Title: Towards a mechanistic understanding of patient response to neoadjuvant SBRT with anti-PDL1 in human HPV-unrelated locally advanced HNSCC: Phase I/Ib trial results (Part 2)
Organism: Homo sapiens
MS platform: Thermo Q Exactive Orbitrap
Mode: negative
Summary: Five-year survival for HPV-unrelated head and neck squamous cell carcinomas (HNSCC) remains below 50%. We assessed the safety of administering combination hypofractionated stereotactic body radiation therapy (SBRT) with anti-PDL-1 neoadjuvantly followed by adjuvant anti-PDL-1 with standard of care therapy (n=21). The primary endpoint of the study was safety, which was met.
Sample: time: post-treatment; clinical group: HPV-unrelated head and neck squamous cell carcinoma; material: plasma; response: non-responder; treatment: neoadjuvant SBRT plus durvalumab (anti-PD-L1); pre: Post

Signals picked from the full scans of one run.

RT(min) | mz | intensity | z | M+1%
0.05 | 192.958 | 4.1e3 | - | -
0.05 | 195.051 | 3.7e3 | - | -
0.07 | 150.953 | 5.4e3 | - | -
0.08 | 162.019 | 3.9e3 | - | -
0.08 | 146.995 | 3.9e3 | - | -
0.08 | 153.041 | 3.6e3 | - | -
0.09 | 96.031 | 3.9e3 | - | -
0.11 | 111.038 | 4.7e3 | - | -
0.12 | 231.123 | 4.6e3 | - | -
0.12 | 213.149 | 3.9e3 | - | -
0.12 | 377.005 | 3.7e3 | - | -
0.13 | 167.070 | 4.5e3 | - | -
0.14 | 142.995 | 4.5e3 | - | -
0.14 | 128.003 | 4.3e3 | - | -
0.15 | 118.925 | 2.2e4 | - | -
0.15 | 261.942 | 9.2e3 | - | -
0.15 | 138.018 | 8.2e3 | - | -
0.15 | 140.001 | 6.7e3 | - | -
0.15 | 157.011 | 6.3e3 | - | -
0.15 | 129.017 | 5.7e3 | - | -
0.15 | 145.024 | 5.0e3 | - | -
0.15 | 130.086 | 4.8e3 | - | -
0.15 | 129.988 | 4.6e3 | - | -
0.15 | 144.044 | 4.5e3 | - | -
0.15 | 135.066 | 4.0e3 | - | -
0.15 | 142.061 | 3.8e3 | - | -
0.15 | 139.075 | 4.8e3 | - | -
0.15 | 284.990 | 4.6e3 | - | -
0.15 | 142.086 | 4.6e3 | - | -
0.15 | 118.028 | 4.0e3 | - | -
0.16 | 116.042 | 5.1e3 | - | -
0.16 | 282.936 | 5.0e3 | - | -
0.17 | 131.035 | 1.4e4 | - | -
0.17 | 175.963 | 4.7e3 | - | -
0.19 | 204.943 | 1.1e4 | - | -
0.19 | 232.974 | 1.1e4 | - | -
0.19 | 272.899 | 6.0e3 | - | -
0.19 | 145.940 | 6.0e3 | - | -
0.19 | 123.007 | 5.8e3 | - | -
0.19 | 130.094 | 5.2e3 | - | -
